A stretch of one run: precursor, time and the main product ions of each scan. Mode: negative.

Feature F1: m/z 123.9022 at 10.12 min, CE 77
123.902 100
94.030 10
55.390 9
112.824 8
74.361 8

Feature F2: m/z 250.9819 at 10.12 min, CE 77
94.989 100
240.145 97
165.994 85

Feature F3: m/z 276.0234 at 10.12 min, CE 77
171.009 100
229.010 54
86.179 45
72.816 42
54.103 42
54.230 40

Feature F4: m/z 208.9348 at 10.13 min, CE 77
58.602 100
86.215 91
95.719 85

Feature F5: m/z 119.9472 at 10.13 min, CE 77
61.988 100
47.991 10
51.425 9
56.232 8

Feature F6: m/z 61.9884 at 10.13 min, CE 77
61.988 100
45.994 6

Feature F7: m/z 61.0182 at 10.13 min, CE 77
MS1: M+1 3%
61.018 100

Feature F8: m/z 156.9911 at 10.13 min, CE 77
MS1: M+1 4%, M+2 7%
59.014 100
114.935 5
138.919 5
58.033 4

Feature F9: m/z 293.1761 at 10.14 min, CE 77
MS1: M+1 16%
221.155 100
236.106 66
220.148 49
71.014 12
82.994 10

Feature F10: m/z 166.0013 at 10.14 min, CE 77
108.043 100
77.029 19
40.935 13
159.077 11

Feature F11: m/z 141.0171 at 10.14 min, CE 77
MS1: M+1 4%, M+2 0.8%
59.014 100

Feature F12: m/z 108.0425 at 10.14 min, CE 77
77.029 100
108.043 42

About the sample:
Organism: Escherichia coli
MS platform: Thermo Orbitrap Exploris 240
Run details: strain: clinical isolate; material: bacterial cell pellet; time: 4 h; dose: 4x MIC
Data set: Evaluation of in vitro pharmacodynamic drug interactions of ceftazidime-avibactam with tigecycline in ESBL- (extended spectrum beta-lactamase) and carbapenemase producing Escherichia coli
